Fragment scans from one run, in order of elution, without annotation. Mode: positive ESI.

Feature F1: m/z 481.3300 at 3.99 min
60-100% at m/z 93.070	95.086	99.044	107.086	109.065	109.101	121.101	123.081	125.096	127.112	133.101	183.102.
25-60% at m/z 71.050	71.086	81.070	89.060	99.081	119.086	135.081	137.096	147.117	149.097	151.112	153.091	155.107	163.112	165.091	167.107.

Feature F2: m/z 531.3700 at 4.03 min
60-100% at m/z 531.373.
25-60% at m/z 81.070	83.049	89.060	93.070	95.086	99.044	107.086	109.065	109.101	123.080	125.096	151.112.
5-25% at m/z 59.050	69.070	71.049	85.065	95.049	97.065	99.081	105.070	111.081	121.065	127.112	133.101	143.107	149.097	153.091.

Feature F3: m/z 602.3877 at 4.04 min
60-100% at m/z 59.050	81.070	83.049	89.060	93.070	95.086	107.086	109.065	109.101	125.096.
25-60% at m/z 57.070	71.049	85.065	95.049	97.065	99.044	111.081	119.086	121.101	123.081	127.112	133.101	143.107	149.096	151.112	153.091	209.154	447.347.

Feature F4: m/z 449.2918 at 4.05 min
60-100% at m/z 449.295.
5-25% at m/z 55.055	59.050	71.086	81.070	83.049	85.065	89.060	93.070	95.049	95.086	99.044	99.081	107.086	109.101	121.101	123.081	125.096	133.086	133.101	135.081	153.091	163.112	235.094	333.204	403.124	421.134	447.347.

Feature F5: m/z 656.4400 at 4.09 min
60-100% at m/z 89.060	93.070	107.086	109.065	109.101	123.081	125.096	127.112.
25-60% at m/z 59.050	71.049	81.070	83.049	85.065	95.049	95.086	99.044	111.081	119.086	121.101	127.076	133.086	133.101	143.107	149.096	153.091	163.112	165.092	227.128.

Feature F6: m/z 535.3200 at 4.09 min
60-100% at m/z 535.320.
25-60% at m/z 71.050	81.070	89.060	93.070	95.086	107.086	109.065	109.101	121.101	123.081	125.096	127.112	133.101	135.081	149.096	347.220.
5-25% at m/z 57.070	71.086	83.050	85.065	95.049	99.044	119.086	141.091	143.107	163.112	165.091.

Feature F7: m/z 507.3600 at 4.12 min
60-100% at m/z 81.070	95.086	107.086	109.101	121.101	125.096	127.112	133.101	149.096	155.107.
25-60% at m/z 71.050	89.060	93.070	99.081	109.065	119.086	123.081	127.076	135.081	135.117	143.107	145.102	147.117	151.112	153.091	159.117	163.112	165.128.

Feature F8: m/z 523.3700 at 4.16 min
60-100% at m/z 89.060	93.070	107.086	109.101	125.096	127.112	143.107	149.096.
25-60% at m/z 59.050	71.050	81.070	87.044	95.086	99.081	109.065	111.080	119.086	121.101	123.080	133.101	135.080	135.117	145.102	147.117	151.112	155.107	163.112	165.128.

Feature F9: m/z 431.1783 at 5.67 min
60-100% at m/z 119.086	431.181.
25-60% at m/z 135.081.
5-25% at m/z 85.065.

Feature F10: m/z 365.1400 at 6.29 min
60-100% at m/z 365.137.
5-25% at m/z 73.029	90.977	151.096.
0-5% at m/z 51.928	54.908	57.071	89.060	97.869	223.155.

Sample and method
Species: Homo sapiens
MS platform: Q Exactive
Sample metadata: extract: ethanol-water (9:1); material: oral cavity swab; time: day 1; method: C18 reverse phase, positive ESI, Q Exactive
